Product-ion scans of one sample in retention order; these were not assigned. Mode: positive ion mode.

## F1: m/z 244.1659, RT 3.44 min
Product m/z	146.0614	158.0627	159.0706	167.0739	172.0773	175.0633	184.0765	185.0893	210.0824	242.1555
Relative intensity	17	32	100	9	24	20	19	10	12	16

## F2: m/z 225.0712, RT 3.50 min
Product m/z	152.0508	153.0434	154.0464	171.0674	179.0615	180.0637	197.0721	207.0593	208.0551	209.0643
Relative intensity	30	8	9	7	100	21	8	58	9	8

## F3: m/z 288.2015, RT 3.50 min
Product m/z	158.0621	159.0694	160.0694	162.0540	172.0764	184.0781	186.0894	270.1845	286.1827	288.1987
Relative intensity	24	82	42	25	41	19	27	81	47	100

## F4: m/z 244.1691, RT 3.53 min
Product m/z	130.0669	158.0594	159.0683	172.0780	173.0751	184.0789	185.0841	186.0879	212.1045	242.1656
Relative intensity	19	13	100	34	12	49	23	23	11	18

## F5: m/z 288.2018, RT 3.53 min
Product m/z	159.0679	160.0796	172.0779	184.0781	185.0861	189.0778	198.0910	270.1867	286.1783	288.1983
Relative intensity	34	21	35	47	17	17	50	66	33	100

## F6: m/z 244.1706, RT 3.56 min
Product m/z	158.0627	159.0691	160.0717	172.0753	183.0739	184.0769	185.0802	186.0608	242.1581	244.1707
Relative intensity	5	47	8	24	4	27	9	4	11	100

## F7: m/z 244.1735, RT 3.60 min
Product m/z	158.0596	159.0684	160.0689	172.0755	174.0911	175.0652	184.0746	185.0864	242.1593	244.1701
Relative intensity	7	51	7	13	5	4	17	12	4	100

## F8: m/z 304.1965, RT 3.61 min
Product m/z	146.0671	158.0612	159.0648	172.0751	184.0740	198.0941	200.0696	201.0807	286.1812	287.1878
Relative intensity	10	13	13	15	10	8	13	12	100	16

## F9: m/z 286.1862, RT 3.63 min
Product m/z	158.0615	159.0685	160.0787	172.0773	173.0854	175.0606	184.0743	185.0824	198.0923	270.1855
Relative intensity	20	67	29	45	17	21	37	18	49	100

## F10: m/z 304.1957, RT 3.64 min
Product m/z	159.0690	160.0797	172.0736	175.0618	186.0523	200.0703	228.0308	284.1630	286.1823	287.1797
Relative intensity	12	10	9	11	11	11	10	10	100	13

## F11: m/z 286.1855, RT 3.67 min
Product m/z	159.0686	175.0653	183.0676	184.0784	188.0696	198.0905	212.1001	268.1671	270.1907	286.1813
Relative intensity	100	53	44	51	29	91	28	34	80	100

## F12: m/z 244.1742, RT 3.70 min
Product m/z	158.0603	159.0698	160.0732	172.0772	175.0644	184.0768	185.0834	186.0831	242.1550	244.1722
Relative intensity	7	81	6	21	7	11	11	5	8	100

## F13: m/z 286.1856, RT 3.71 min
Product m/z	159.0702	160.0776	172.0803	175.0673	184.0776	185.0771	188.0735	198.0947	270.1956	286.1822
Relative intensity	55	22	30	26	25	19	20	30	35	100

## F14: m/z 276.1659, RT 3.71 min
Product m/z	133.0520	136.8951	147.0664	159.0664	172.0770	175.0620	188.0754	189.0770	202.0931	274.1856
Relative intensity	17	16	31	30	19	98	25	19	30	100

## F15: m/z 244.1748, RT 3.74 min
Product m/z	146.0625	159.0695	160.0738	172.0784	173.0826	184.0769	185.0863	186.0866	242.1547	244.1725
Relative intensity	3	54	7	16	4	10	4	4	11	100

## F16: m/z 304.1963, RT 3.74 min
Product m/z	158.0611	159.0728	172.0738	175.0656	184.0768	260.1702	284.1623	286.1843	287.1892	302.1779
Relative intensity	33	15	17	21	19	12	11	100	44	20

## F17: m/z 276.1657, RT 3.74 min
Product m/z	116.9274	146.0599	147.0651	159.0731	162.0538	172.0728	175.0638	188.0672	191.0592	274.1844
Relative intensity	10	14	13	13	9	8	100	11	12	90

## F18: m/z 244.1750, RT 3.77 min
Product m/z	158.0652	159.0694	160.0777	172.0764	173.0857	175.0609	184.0775	185.0853	242.1540	244.1721
Relative intensity	2	43	9	14	5	4	12	5	5	100

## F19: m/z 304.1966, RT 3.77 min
Product m/z	159.0686	172.0844	176.0705	186.0837	188.0753	201.0755	284.1653	286.1809	287.1857	302.1705
Relative intensity	17	10	24	9	21	16	11	100	30	10

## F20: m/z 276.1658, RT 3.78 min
Product m/z	147.0711	159.0685	161.0463	175.0637	188.0735	202.0966	258.1477	273.2132	274.1865	276.1634
Relative intensity	13	22	9	100	14	19	15	9	48	24

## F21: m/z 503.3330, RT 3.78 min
Product m/z	153.1301	167.1535	187.0540	242.1549	243.1547	244.1736	245.1749	246.1470	260.1656	346.2692
Relative intensity	13	14	13	23	16	74	20	25	100	13

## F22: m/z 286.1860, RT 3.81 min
Product m/z	158.0610	159.0691	160.0749	172.0795	175.0619	183.0700	184.0760	198.0938	270.1871	286.1847
Relative intensity	13	100	15	22	22	19	15	31	100	93

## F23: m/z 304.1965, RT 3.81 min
Product m/z	158.0582	159.0655	162.0571	172.0687	175.0588	184.0757	284.1641	286.1839	287.1810	302.1776
Relative intensity	13	18	8	8	9	8	10	100	13	8

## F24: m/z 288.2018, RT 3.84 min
Product m/z	159.0694	172.0772	175.0640	183.0748	184.0762	198.0947	270.1877	271.1876	286.1805	288.1984
Relative intensity	60	24	19	16	23	25	100	17	43	51

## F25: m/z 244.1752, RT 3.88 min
Product m/z	159.0707	160.0740	172.0777	173.0810	175.0642	184.0763	185.0835	186.0604	242.1572	244.1736
Relative intensity	64	8	20	4	11	15	4	4	7	100

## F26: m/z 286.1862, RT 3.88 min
Product m/z	159.0699	162.0563	172.0784	175.0627	183.0714	184.0763	185.0800	186.0890	198.0924	286.1845
Relative intensity	60	20	21	26	22	58	14	19	48	100

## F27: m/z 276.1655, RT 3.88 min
Product m/z	146.0613	159.0659	172.0724	175.0625	176.0723	188.0685	189.0730	202.0891	274.1857	276.1630
Relative intensity	23	14	10	100	14	18	12	15	50	42

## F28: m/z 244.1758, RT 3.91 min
Product m/z	130.0650	159.0697	160.0749	168.0834	172.0769	173.0815	184.0773	185.0842	186.0873	242.1555
Relative intensity	6	100	9	8	43	10	49	20	6	27

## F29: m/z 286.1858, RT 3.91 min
Product m/z	146.0630	158.0622	159.0673	162.0537	172.0774	175.0629	184.0766	185.0813	186.0645	198.0903
Relative intensity	20	29	85	46	54	29	100	29	23	82

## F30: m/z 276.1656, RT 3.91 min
Product m/z	147.0699	159.0686	160.0736	175.0646	186.0805	188.0699	189.0772	191.0554	258.1465	274.1816
Relative intensity	24	19	7	100	8	16	8	9	11	56

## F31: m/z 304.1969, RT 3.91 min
Product m/z	159.0690	176.0740	179.0512	184.0708	185.0748	198.0902	201.0833	286.1810	287.1884	302.1834
Relative intensity	22	9	7	9	8	10	8	100	12	8

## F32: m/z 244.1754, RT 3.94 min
Product m/z	158.0617	159.0701	160.0736	172.0771	173.0824	184.0773	185.0841	186.0906	242.1543	244.1725
Relative intensity	3	58	6	18	4	7	4	1	4	100

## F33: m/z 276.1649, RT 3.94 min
Product m/z	159.0684	162.0554	163.0666	175.0647	176.0706	178.0548	188.0702	202.0890	274.1824	276.1622
Relative intensity	36	13	14	100	19	19	31	21	82	59

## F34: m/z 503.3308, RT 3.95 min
Product m/z	159.0747	229.1588	242.1547	244.1709	245.1814	246.1787	258.1560	260.1653	261.1655	383.0151
Relative intensity	3	3	9	100	10	3	2	30	7	2

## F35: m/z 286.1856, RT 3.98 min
Product m/z	146.0620	159.0709	160.0747	172.0782	175.0618	183.0698	184.0761	186.0858	198.0954	212.1098
Relative intensity	32	100	49	77	38	40	76	43	70	34

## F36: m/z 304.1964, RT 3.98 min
Product m/z	146.0598	158.0618	159.0684	176.0727	184.0793	198.0934	199.1007	286.1827	287.1871	304.1924
Relative intensity	5	5	18	8	10	6	4	100	23	7

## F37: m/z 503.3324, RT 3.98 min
Product m/z	153.1223	159.0707	171.1517	242.1562	244.1728	245.1765	260.1660	261.1650	339.0367	387.3814
Relative intensity	6	2	2	5	100	22	41	9	4	3

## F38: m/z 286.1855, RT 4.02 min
Product m/z	158.0593	159.0696	160.0775	162.0565	172.0766	175.0638	184.0778	186.0827	198.0917	212.1106
Relative intensity	27	100	18	23	30	28	56	24	41	19

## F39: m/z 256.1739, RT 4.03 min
Product m/z	130.0694	146.0600	159.0693	172.0750	174.0604	175.0634	184.0804	186.0635	188.0733	202.0860
Relative intensity	14	49	100	64	15	64	19	58	14	11

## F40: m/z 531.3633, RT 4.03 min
Product m/z	159.0709	162.0567	244.1699	260.1688	261.1699	270.1871	271.1888	272.2037	273.2101	274.1816
Relative intensity	8	9	8	100	24	88	18	98	17	10

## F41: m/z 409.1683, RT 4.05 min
Product m/z	110.0698	183.1517	214.0740	226.0721	243.0354	302.1767	316.1061	347.0405	370.1642	391.1541
Relative intensity	76	90	53	63	90	84	63	100	55	58

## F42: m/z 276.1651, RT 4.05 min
Product m/z	146.0588	159.0710	160.0755	162.0578	172.0774	175.0639	188.0692	202.0857	273.2066	274.1848
Relative intensity	8	20	9	7	10	100	10	15	11	56

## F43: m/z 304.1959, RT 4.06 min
Product m/z	146.0616	147.0629	159.0719	174.0558	175.0632	186.0564	201.0825	286.1785	287.1842	302.1758
Relative intensity	23	23	49	20	34	49	34	100	29	41

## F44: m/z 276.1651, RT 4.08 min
Product m/z	146.0609	147.0679	159.0685	172.0749	175.0640	176.0678	178.0511	188.0716	202.0882	274.1817
Relative intensity	7	13	21	12	100	12	10	17	22	49

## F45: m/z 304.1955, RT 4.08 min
Product m/z	159.0670	174.0638	175.0634	176.0768	186.0575	188.0723	286.1839	287.1904	288.1926	302.1817
Relative intensity	22	11	45	23	16	15	100	35	12	17

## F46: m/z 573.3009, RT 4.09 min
Product m/z	286.1760	288.1963	298.1427	300.2402	308.9055	330.0824	382.0174	449.7352	480.4955	509.1762
Relative intensity	19	13	100	6	6	6	6	6	6	6

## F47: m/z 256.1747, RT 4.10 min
Product m/z	146.0604	159.0687	172.0769	175.0652	184.0759	185.0828	186.0580	188.0772	202.0854	256.1726
Relative intensity	41	55	21	93	35	16	100	36	16	20

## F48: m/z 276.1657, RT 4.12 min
Product m/z	146.0614	159.0688	175.0631	176.0648	186.0904	188.0733	202.0866	273.2035	274.1835	276.1626
Relative intensity	14	42	100	13	10	20	24	24	100	24

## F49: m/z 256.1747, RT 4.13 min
Product m/z	146.0635	159.0683	172.0788	175.0646	184.0728	185.0849	186.0568	188.0780	202.0830	256.1719
Relative intensity	18	44	39	53	25	15	100	24	18	27

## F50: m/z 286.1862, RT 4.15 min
Product m/z	158.0619	159.0693	162.0575	172.0782	175.0653	183.0712	184.0757	186.0859	198.0946	286.1834
Relative intensity	19	72	18	27	16	15	36	20	46	100

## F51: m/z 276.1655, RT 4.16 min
Product m/z	147.0711	159.0683	175.0631	176.0679	186.0899	188.0709	202.0875	273.2074	274.1840	276.1631
Relative intensity	15	18	79	20	11	13	16	11	100	27

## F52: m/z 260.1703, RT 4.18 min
Product m/z	146.0625	147.0700	175.0656	176.0685	188.0732	189.0775	260.1687
Relative intensity	8	13	71	8	11	2	100

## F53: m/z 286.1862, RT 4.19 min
Product m/z	158.0618	159.0685	162.0561	172.0777	175.0631	184.0777	186.0877	188.0706	198.0919	286.1847
Relative intensity	16	51	21	25	20	45	16	12	33	100

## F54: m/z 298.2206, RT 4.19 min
Product m/z	136.0538	159.0697	160.0810	162.0510	172.0771	177.0446	182.1010	184.0916	296.1968	298.2229
Relative intensity	10	23	20	13	33	9	17	18	19	100

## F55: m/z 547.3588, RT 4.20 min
Product m/z	159.0675	260.1659	261.1694	272.1929	274.1821	286.1823	287.1826	288.1972	289.1997	290.2032
Relative intensity	6	28	5	4	3	98	17	100	15	3

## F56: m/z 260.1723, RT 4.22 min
Product m/z	146.0615	147.0696	148.0726	175.0652	176.0690	188.0728	189.0784	260.1690
Relative intensity	6	10	1	50	5	8	2	100

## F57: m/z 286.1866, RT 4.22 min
Product m/z	158.0604	159.0695	162.0574	172.0775	175.0639	183.0712	184.0763	186.0849	198.0927	286.1827
Relative intensity	12	47	20	27	20	14	55	11	49	100

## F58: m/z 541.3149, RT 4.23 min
Product m/z	159.0626	251.0800	258.1796	270.1893	271.1902	272.2040	273.2084	282.1475	284.1995	286.1848
Relative intensity	7	8	10	100	13	35	17	10	15	36

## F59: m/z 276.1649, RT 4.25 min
Product m/z	146.0647	147.0707	159.0686	160.0714	172.0781	175.0637	188.0714	202.0881	274.1843	276.1629
Relative intensity	8	14	19	10	9	100	21	13	71	20

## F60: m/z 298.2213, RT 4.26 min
Product m/z	146.0597	159.0683	160.0758	172.0797	173.0884	184.0791	198.0875	210.0918	296.2006	298.2172
Relative intensity	9	42	8	41	14	14	11	8	15	100

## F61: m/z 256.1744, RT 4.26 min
Product m/z	146.0573	159.0697	172.0773	173.0876	175.0622	184.0776	185.0844	186.0565	188.0746	256.1717
Relative intensity	11	72	21	13	38	46	30	100	19	56

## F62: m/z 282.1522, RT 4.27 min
Product m/z	126.0231	144.0408	159.0699	175.0570	176.0704	183.0654	184.0758	186.0892	187.0975	198.0918
Relative intensity	39	39	100	33	45	46	63	47	36	40

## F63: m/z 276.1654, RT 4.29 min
Product m/z	146.0606	147.0675	159.0694	175.0637	176.0660	186.0926	188.0724	202.0871	274.1839	276.1614
Relative intensity	14	9	19	100	13	9	18	12	75	38

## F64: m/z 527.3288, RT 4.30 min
Product m/z	211.1361	258.1653	260.1667	270.1875	271.1934	272.2045	273.2117	298.0690	381.2728	401.0104
Relative intensity	9	8	8	100	25	21	6	7	13	6

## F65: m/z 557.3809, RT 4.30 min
Product m/z	198.0916	270.1863	271.1912	272.2019	273.2040	285.1969	286.1837	287.1921	288.1977	298.2204
Relative intensity	6	100	19	34	16	5	45	10	28	8

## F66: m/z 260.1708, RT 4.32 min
Product m/z	146.0614	147.0683	175.0645	176.0684	186.0582	187.0595	188.0716	189.0756	258.1523	260.1669
Relative intensity	9	7	45	7	15	3	7	3	11	100

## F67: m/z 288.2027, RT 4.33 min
Product m/z	158.0623	159.0696	162.0581	172.0779	175.0643	184.0776	186.0896	198.0924	286.1824	288.1996
Relative intensity	5	46	13	15	17	14	10	10	30	100

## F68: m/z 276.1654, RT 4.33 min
Product m/z	146.0601	147.0687	159.0698	175.0633	176.0697	188.0707	202.0872	273.2052	274.1849	276.1630
Relative intensity	11	11	28	72	10	12	12	15	100	25

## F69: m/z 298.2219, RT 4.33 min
Product m/z	158.0580	159.0720	160.0662	162.0535	172.0771	173.0869	185.0829	210.0923	296.1998	298.2190
Relative intensity	11	60	13	6	37	7	8	21	13	100

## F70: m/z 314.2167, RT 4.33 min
Product m/z	158.0579	159.0660	160.0766	172.0762	174.0551	175.0617	184.0753	296.2078	298.2123	314.2137
Relative intensity	28	51	22	31	25	25	21	30	22	100

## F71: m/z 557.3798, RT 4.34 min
Product m/z	270.1880	271.1889	272.2035	273.2107	284.2060	286.1803	287.1899	288.1960	289.1991	298.2122
Relative intensity	89	13	100	24	18	69	12	71	11	18

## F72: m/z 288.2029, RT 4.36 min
Product m/z	158.0611	159.0698	162.0565	172.0782	175.0623	184.0771	186.0901	198.0919	286.1825	288.2000
Relative intensity	7	40	12	13	8	6	10	8	20	100

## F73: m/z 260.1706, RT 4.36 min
Product m/z	146.0607	147.0688	175.0642	176.0697	186.0565	187.0587	188.0737	189.0770	258.1520	260.1673
Relative intensity	8	7	46	8	20	3	9	3	15	100

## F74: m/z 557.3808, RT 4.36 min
Product m/z	270.1870	271.1914	272.2019	273.2090	284.2079	286.1830	287.1857	288.1949	289.2062	298.2141
Relative intensity	100	14	62	8	6	27	11	55	10	5

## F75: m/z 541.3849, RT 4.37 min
Product m/z	184.0759	185.0836	270.1877	271.1894	272.2022	273.2071	286.1776
Relative intensity	2	3	100	20	74	7	4

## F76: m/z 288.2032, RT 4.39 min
Product m/z	158.0611	159.0692	162.0563	172.0770	175.0639	184.0766	186.0910	198.0928	286.1826	288.1997
Relative intensity	6	43	11	12	12	6	10	8	18	100

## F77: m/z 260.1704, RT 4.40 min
Product m/z	146.0621	147.0686	175.0642	176.0685	186.0576	187.0635	188.0727	189.0762	258.1523	260.1669
Relative intensity	6	7	53	8	20	3	12	3	11	100

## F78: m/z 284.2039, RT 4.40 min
Product m/z	158.0615	159.0683	160.0764	172.0761	175.0655	183.0694	184.0767	186.0598	198.0924	284.2036
Relative intensity	27	85	31	31	31	22	46	36	100	30

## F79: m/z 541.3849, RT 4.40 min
Product m/z	159.0706	270.1879	271.1878	272.2027	273.2094	286.1872	288.2095
Relative intensity	3	100	13	78	4	2	3

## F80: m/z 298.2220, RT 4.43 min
Product m/z	159.0704	160.0743	162.0589	172.0775	173.0833	184.0778	185.0829	198.0930	296.2025	298.2184
Relative intensity	69	8	4	63	10	5	6	8	14	100

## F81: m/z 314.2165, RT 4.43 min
Product m/z	159.0699	160.0770	162.0553	172.0744	175.0653	184.0758	186.0916	198.0936	298.2190	314.2138
Relative intensity	54	17	13	34	21	30	15	13	14	100

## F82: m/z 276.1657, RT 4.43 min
Product m/z	146.0601	147.0683	160.0730	174.0604	175.0633	176.0682	188.0712	189.0774	273.2086	274.1862
Relative intensity	4	10	5	4	55	7	13	6	18	100

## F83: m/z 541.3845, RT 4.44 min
Product m/z	159.0706	184.0757	270.1866	271.1888	272.2030	273.2069	286.1823	330.9634
Relative intensity	2	2	100	19	46	11	4	2

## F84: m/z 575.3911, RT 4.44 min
Product m/z	146.0289	159.0775	162.0529	174.0548	175.0569	286.1813	287.1855	288.1965	289.1949	358.2796
Relative intensity	4	6	5	3	5	71	25	100	15	4

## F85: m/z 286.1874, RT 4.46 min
Product m/z	158.0619	159.0693	162.0563	172.0773	175.0641	183.0697	184.0771	185.0823	186.0851	198.0930
Relative intensity	24	100	28	33	38	20	65	25	21	71

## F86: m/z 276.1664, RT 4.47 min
Product m/z	146.0597	147.0695	160.0739	175.0640	176.0671	188.0719	189.0777	273.2055	274.1848	276.1672
Relative intensity	5	11	3	50	6	12	3	14	100	5

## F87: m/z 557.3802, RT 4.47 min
Product m/z	198.0915	270.1878	271.1876	272.2029	273.2056	284.2068	286.1790	287.1827	288.1955	289.2058
Relative intensity	5	100	22	86	14	3	72	14	42	3

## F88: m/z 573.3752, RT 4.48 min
Product m/z	198.0915	260.1699	284.1993	286.1833	287.1817	288.1955	289.2010	299.2225
Relative intensity	3	3	6	100	12	51	7	2

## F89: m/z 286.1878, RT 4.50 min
Product m/z	158.0630	159.0702	162.0565	172.0772	175.0643	183.0710	184.0779	198.0932	240.1413	286.1837
Relative intensity	12	53	13	24	33	14	40	45	11	100

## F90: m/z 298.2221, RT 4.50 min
Product m/z	158.0595	159.0701	160.0722	172.0774	173.0799	184.0745	200.1064	212.1099	296.2030	298.2193
Relative intensity	4	43	6	38	8	6	5	4	10	100

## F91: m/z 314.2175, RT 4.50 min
Product m/z	159.0688	162.0608	172.0761	175.0647	176.0708	184.0773	186.0864	216.1033	296.2073	314.2145
Relative intensity	69	17	37	17	18	50	13	16	16	100

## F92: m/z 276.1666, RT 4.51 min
Product m/z	146.0611	147.0676	159.0698	160.0735	175.0638	176.0684	188.0727	189.0758	273.2065	274.1850
Relative intensity	9	8	4	4	46	9	16	4	14	100

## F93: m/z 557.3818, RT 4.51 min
Product m/z	184.0760	270.1879	271.1892	272.2042	273.2060	284.2047	286.1817	287.1846	288.1984	289.2046
Relative intensity	3	100	13	65	11	9	81	13	30	5

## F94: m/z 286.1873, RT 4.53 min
Product m/z	158.0607	159.0694	160.0751	162.0565	172.0784	175.0641	184.0769	198.0929	284.2029	286.1843
Relative intensity	13	73	11	15	21	35	29	43	29	100

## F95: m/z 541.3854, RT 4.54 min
Product m/z	270.1885	271.1902	272.2040	273.2068
Relative intensity	100	19	62	9

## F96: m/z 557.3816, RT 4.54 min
Product m/z	270.1873	271.1915	272.2042	273.2067	284.2049	285.2081	286.1846	287.1857	288.1974	289.2015
Relative intensity	100	22	77	10	21	3	45	6	30	3

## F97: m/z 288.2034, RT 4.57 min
Product m/z	159.0694	160.0728	162.0566	172.0774	175.0634	184.0764	186.0884	198.0930	286.1819	288.1996
Relative intensity	34	4	7	8	15	4	9	4	12	100

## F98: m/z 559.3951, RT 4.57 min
Product m/z	159.0701	270.1873	271.1896	272.2033	273.2057	274.2047	286.1784	287.1929	288.1968	289.2037
Relative intensity	2	36	5	100	17	2	7	2	55	8

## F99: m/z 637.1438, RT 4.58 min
Product m/z	175.0679	260.1664	261.1680	276.9370	289.0110	290.0135	294.9449	534.0896	536.0901	537.0900
Relative intensity	34	100	31	23	15	20	54	18	92	37

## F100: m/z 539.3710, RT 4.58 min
Product m/z	185.0943	192.7896	270.1017	270.1863	271.1928	272.2042	273.2114	286.1729	305.1085	444.1701
Relative intensity	2	3	3	100	11	90	4	3	2	3

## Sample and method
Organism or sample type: Pseudomonas aeruginosa
MS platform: microTOF LC
Study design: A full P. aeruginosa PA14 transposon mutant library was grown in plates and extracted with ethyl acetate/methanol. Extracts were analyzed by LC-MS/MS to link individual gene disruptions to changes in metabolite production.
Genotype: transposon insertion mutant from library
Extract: ethyl acetate/methanol
Strain: PA14
Title: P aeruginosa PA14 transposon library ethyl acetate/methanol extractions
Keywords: proteomics
